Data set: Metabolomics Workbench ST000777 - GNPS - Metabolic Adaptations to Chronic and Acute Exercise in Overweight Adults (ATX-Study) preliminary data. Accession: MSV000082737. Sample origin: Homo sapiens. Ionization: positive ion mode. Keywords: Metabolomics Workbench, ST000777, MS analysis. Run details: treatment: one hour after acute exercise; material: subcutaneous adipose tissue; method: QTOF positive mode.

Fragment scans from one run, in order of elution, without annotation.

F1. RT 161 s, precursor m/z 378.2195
major (> 33 %) | 378.2232
moderate (8–33 %) | 279.0916,257.9697,256.9688
minor (≤ 8 %) | 363.1962,348.1774,256.9539,182.1082,182.0956,105.0727

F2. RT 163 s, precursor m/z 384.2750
major (> 33 %) | 384.2719,255.1255
moderate (8–33 %) | 349.3055,227.1266,121.0683
minor (≤ 8 %) | 323.9438,288.9423,288.9317,217.9671,217.9591,165.0948,89.0702,88.1137,73.0339,57.0718

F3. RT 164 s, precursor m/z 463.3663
major (> 33 %) | 463.3614
moderate (8–33 %) | 88.1110
minor (≤ 8 %) | 430.0851,342.0185,238.9212,88.1190

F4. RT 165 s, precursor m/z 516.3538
major (> 33 %) | 516.3577
moderate (8–33 %) | 471.3318
minor (≤ 8 %) | 359.2101,277.2187,233.1878,209.1207,102.1321

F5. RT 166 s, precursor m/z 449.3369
major (> 33 %) | 449.3436
moderate (8–33 %) | 344.9223,328.9935,326.9308,222.9424,128.9576,59.0621
minor (≤ 8 %) | 100.1101

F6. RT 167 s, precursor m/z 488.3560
major (> 33 %) | 471.3227
moderate (8–33 %) | 471.3435,384.0156,359.2011

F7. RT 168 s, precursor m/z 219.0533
major (> 33 %) | 159.0358,98.9763
moderate (8–33 %) | 159.0496,158.9944
minor (≤ 8 %) | 159.0285

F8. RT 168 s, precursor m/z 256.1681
major (> 33 %) | 256.1652,239.1497
moderate (8–33 %) | 239.1278,195.9538,163.0729,154.9775,105.0373,105.0298
minor (≤ 8 %) | 133.0838,89.0608

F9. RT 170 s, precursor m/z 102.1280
major (> 33 %) | 102.1302
moderate (8–33 %) | 60.0843,60.0477
minor (≤ 8 %) | 74.0981,58.0730,58.0640,53.0070

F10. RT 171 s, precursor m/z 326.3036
major (> 33 %) | 326.3018,87.0461
moderate (8–33 %) | 309.2236,281.1399,175.0889,133.0902,88.1137,73.0289
minor (≤ 8 %) | 88.1203,88.0858

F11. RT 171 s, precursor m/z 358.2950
major (> 33 %) | 358.2942,341.0916
moderate (8–33 %) | 341.1865,298.2780,165.0711,87.0464
minor (≤ 8 %) | 256.9637,229.0417,212.2356,152.0683,152.0578

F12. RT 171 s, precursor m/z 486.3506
major (> 33 %) | 486.3492
minor (≤ 8 %) | 88.1149

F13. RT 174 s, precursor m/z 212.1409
major (> 33 %) | 195.1246
moderate (8–33 %) | 212.1373,177.1131,170.0917,133.0858,129.1336,127.0895,84.0857
minor (≤ 8 %) | 143.1155,89.0593

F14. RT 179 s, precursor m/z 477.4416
major (> 33 %) | 477.4419
moderate (8–33 %) | 404.3510,394.1814,378.2085
minor (≤ 8 %) | 459.3642,394.2415,394.2122,367.1707,255.1147,123.1145,102.1341,88.1108

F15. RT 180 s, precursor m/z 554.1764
major (> 33 %) | 554.1745,371.0992,355.0668,223.0627
moderate (8–33 %) | 537.1235,445.1166,281.0542,266.9972
minor (≤ 8 %) | 537.1587,494.2367,391.3323,341.0244,207.0386,207.0244

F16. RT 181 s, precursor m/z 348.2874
major (> 33 %) | 348.2856,331.0074
moderate (8–33 %) | 253.0011,193.0845,176.9878,98.9859
minor (≤ 8 %) | 113.0619

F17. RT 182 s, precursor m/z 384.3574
major (> 33 %) | 324.2274,255.1229,227.1289
moderate (8–33 %) | 384.3610,323.2303,209.1198,165.0917,121.0661,73.0309,59.0641,57.0723
minor (≤ 8 %) | 367.3322,288.9330,183.1009,163.1049,89.0640

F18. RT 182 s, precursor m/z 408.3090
major (> 33 %) | 408.3058,250.1766,221.1749,149.0251
moderate (8–33 %) | 406.2820,391.2952,391.2762,362.3001,266.1733,220.1679,206.1530,136.0690,81.0200
minor (≤ 8 %) | 406.3015,279.1496,250.2084,192.1318,178.1152,167.0299,113.1355,94.0325

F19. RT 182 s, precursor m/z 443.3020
major (> 33 %) | 323.2268,309.2117
moderate (8–33 %) | 383.2750,383.2472
minor (≤ 8 %) | 323.2534

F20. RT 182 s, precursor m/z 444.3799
major (> 33 %) | 444.3817,427.3048,384.2624,324.2272
moderate (8–33 %) | 323.2140,315.1780,59.0614
minor (≤ 8 %) | 383.2427,371.2292,323.2311,233.1878,100.1134,59.0698

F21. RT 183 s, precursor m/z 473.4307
major (> 33 %) | 473.4300,316.1843,88.1130
moderate (8–33 %) | 428.3105,415.2804,413.2742,413.2542,315.1890,315.1691,166.0957,165.0874,59.0662
minor (≤ 8 %) | 413.3004,323.2216

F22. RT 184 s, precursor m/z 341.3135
major (> 33 %) | 323.2264
moderate (8–33 %) | 251.0490,229.0370,212.0995,211.0934,165.0729,152.0603,59.0660
minor (≤ 8 %) | 265.0585,228.0965,215.0333,167.0886,160.9914,133.1027,88.1114,74.0357,57.0718

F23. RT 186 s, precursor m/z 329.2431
major (> 33 %) | 329.2420,98.9846
moderate (8–33 %) | 252.9987,176.9915,174.9919
minor (≤ 8 %) | 270.1477,251.0050,250.9879,134.0966,133.0852

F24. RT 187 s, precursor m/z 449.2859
major (> 33 %) | 449.2889
moderate (8–33 %) | 367.2856
minor (≤ 8 %) | 315.2263,59.0605

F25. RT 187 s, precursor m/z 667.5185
major (> 33 %) | 667.5183
moderate (8–33 %) | 607.4955,323.2249,309.2102
minor (≤ 8 %) | 649.5278,415.2672,383.2679,383.2441,367.2799,365.2424,353.2257,327.2180

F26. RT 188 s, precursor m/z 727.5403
major (> 33 %) | 667.5178
moderate (8–33 %) | 727.5394,607.4966,443.2682,309.2111
minor (≤ 8 %) | 668.5220,383.2459,323.2277

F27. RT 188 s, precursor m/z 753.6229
major (> 33 %) | 753.6255
moderate (8–33 %) | 693.4896,409.2695,409.1647
minor (≤ 8 %) | 736.6265,736.5974,736.4925,693.5359,673.5333,633.4612,563.3823,551.3351,475.2763,469.2462,408.3138,408.3052,392.3015,391.2729,383.2383,368.2760,367.2825,363.3083

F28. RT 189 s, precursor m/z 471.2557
major (> 33 %) | 471.2563
moderate (8–33 %) | 454.3012,436.2815,328.2824
minor (≤ 8 %) | 328.3121,327.2853

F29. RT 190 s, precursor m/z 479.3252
major (> 33 %) | 479.3228
moderate (8–33 %) | 309.1974,59.0620
minor (≤ 8 %) | 309.2198,88.1107

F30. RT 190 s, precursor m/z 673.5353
major (> 33 %) | 673.5339,329.2425
moderate (8–33 %) | 367.2823
minor (≤ 8 %) | 613.4927,389.2591,335.4037,315.2226
